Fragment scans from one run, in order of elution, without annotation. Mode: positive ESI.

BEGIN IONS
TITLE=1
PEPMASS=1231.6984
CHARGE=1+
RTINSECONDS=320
91.950 115
140.107 657
150.091 221
168.102 999
223.144 217
243.113 135
251.139 175
334.176 578
436.244 299
1168.628 154
END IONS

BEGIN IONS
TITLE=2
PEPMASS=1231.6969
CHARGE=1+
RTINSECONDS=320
140.107 658
150.091 243
168.102 999
223.144 237
243.112 141
251.139 181
334.176 673
420.194 193
436.245 334
1168.623 152
END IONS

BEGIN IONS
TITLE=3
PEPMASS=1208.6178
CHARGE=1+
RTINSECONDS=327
91.947 70
91.952 156
140.107 86
168.102 145
335.178 100
645.804 63
747.376 69
837.410 64
1023.524 360
1208.623 999
END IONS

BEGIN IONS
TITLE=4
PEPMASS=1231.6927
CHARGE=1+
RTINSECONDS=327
140.107 630
150.091 185
168.102 999
223.144 252
243.113 176
251.139 191
334.176 662
420.191 142
436.244 343
1168.627 171
END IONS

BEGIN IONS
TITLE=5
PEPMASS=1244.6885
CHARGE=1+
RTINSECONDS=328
91.949 119
140.107 665
150.092 234
168.102 999
223.144 282
243.112 113
251.139 201
334.176 814
420.192 178
436.243 346
END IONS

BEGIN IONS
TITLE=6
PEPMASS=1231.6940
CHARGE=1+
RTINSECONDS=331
140.107 581
150.091 169
168.102 999
223.144 270
243.113 159
251.139 209
334.176 697
420.191 151
436.244 368
1168.628 133
END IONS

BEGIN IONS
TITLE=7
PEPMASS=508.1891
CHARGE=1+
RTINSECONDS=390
149.045 271
167.055 373
223.064 911
297.082 820
299.062 513
355.070 257
371.101 698
445.121 359
463.131 397
508.188 999
END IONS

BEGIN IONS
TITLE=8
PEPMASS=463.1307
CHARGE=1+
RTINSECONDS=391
149.045 131
167.055 254
223.064 936
225.043 300
281.051 119
285.009 116
297.082 398
299.062 999
355.070 311
371.102 217
END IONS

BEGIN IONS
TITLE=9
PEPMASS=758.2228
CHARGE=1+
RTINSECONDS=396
167.055 233
225.043 131
239.094 198
299.062 999
355.070 179
359.028 351
415.037 145
429.089 246
503.109 174
758.223 694
END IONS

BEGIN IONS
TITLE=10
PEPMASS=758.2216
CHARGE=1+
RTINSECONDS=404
167.056 242
225.042 175
239.095 285
299.062 999
355.070 184
359.028 445
415.036 197
429.088 175
503.105 186
758.222 740
END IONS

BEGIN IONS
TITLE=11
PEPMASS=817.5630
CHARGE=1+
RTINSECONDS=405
316.024 20
316.076 50
316.109 27
538.256 213
539.265 495
817.563 999
END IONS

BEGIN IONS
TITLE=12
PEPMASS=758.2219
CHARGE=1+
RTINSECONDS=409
91.058 163
167.055 255
239.095 242
299.062 999
355.070 198
359.028 462
415.036 147
429.089 199
503.107 185
758.222 703
END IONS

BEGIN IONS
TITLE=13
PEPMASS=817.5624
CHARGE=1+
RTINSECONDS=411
538.257 254
539.265 611
817.562 999
END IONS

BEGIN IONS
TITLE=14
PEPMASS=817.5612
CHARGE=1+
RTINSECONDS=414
538.257 244
539.265 576
817.562 999
END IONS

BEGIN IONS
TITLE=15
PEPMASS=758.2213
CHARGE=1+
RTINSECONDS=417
91.058 159
167.055 263
239.095 192
299.062 999
355.070 207
359.028 447
415.037 183
429.088 186
503.107 174
758.221 668
END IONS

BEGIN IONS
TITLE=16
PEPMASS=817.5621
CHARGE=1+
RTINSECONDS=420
538.257 217
539.265 505
817.562 999
END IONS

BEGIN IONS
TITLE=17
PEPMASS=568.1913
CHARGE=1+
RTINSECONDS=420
91.058 162
223.064 308
237.079 752
285.009 215
299.062 983
316.017 159
355.070 883
371.101 999
503.105 149
519.138 495
END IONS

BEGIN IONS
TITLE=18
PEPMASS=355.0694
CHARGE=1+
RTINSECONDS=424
91.058 155
91.950 47
137.956 34
162.196 38
242.131 38
268.979 82
285.010 404
355.070 999
END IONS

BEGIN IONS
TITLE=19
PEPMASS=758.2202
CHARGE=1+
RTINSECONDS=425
91.058 146
167.055 202
239.095 199
299.062 999
355.070 178
359.028 387
415.037 142
429.089 220
503.107 172
758.221 684
END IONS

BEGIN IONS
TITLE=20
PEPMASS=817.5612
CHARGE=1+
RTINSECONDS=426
538.257 219
539.265 536
817.562 999
END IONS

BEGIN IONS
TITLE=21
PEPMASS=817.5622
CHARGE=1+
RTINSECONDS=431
538.258 236
539.265 528
817.563 999
END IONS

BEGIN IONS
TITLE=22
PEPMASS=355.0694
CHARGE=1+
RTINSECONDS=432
78.986 72
78.990 58
78.994 40
91.058 281
91.952 58
268.977 72
285.010 308
315.922 90
315.954 100
355.070 999
END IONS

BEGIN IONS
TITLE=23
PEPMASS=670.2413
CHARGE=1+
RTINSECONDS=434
91.950 165
133.157 55
175.149 65
355.071 122
371.100 106
426.698 76
437.484 74
586.569 80
589.304 85
670.243 999
END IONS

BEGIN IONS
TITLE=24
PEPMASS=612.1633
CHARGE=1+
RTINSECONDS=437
91.058 147
223.064 655
225.043 233
281.052 196
297.083 444
299.062 999
355.070 916
357.068 233
373.082 141
595.137 212
END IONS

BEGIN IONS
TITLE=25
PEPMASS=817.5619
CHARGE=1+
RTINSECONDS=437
465.232 22
466.238 22
538.258 230
539.265 505
817.562 999
END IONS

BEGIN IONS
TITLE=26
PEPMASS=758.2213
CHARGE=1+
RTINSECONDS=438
91.058 162
167.055 208
239.095 210
299.062 999
355.070 181
359.028 400
415.036 142
429.089 193
503.108 161
758.222 785
END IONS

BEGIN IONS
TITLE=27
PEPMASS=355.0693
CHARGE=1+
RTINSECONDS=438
78.987 16
91.058 252
114.074 29
268.978 103
285.009 375
303.020 30
315.941 17
355.070 999
END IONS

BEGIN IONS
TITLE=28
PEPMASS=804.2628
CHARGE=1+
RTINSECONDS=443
78.974 96
78.978 57
224.021 39
315.906 163
355.070 48
371.102 107
445.120 78
503.101 49
804.263 999
END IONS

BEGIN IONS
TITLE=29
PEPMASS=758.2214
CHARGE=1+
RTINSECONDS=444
91.058 160
167.055 214
239.095 239
299.062 999
355.070 164
359.028 430
415.036 160
429.088 182
503.108 176
758.221 786
END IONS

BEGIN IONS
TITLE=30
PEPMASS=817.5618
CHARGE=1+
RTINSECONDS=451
78.973 29
78.978 27
91.096 22
98.856 23
101.867 26
315.886 64
315.920 44
538.258 228
539.265 529
817.562 999
END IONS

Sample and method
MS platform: Q Exactive
Study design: Native metabolomics screen of a marine Rivularia cyanobacteria extract and its fractions for chymotrypsin-binding protease inhibitors. Purified compounds and SPE fractions were analysed by LC-MS/MS.
Sample: material: purified rivulariapeptolide 1185; run type: standard; method: metabolomics LC-MS/MS, positive mode, Q Exactive
Dataset: Native Metabolomics Protease Inhibitor Screening of Cyanobacteria Extracts
Repository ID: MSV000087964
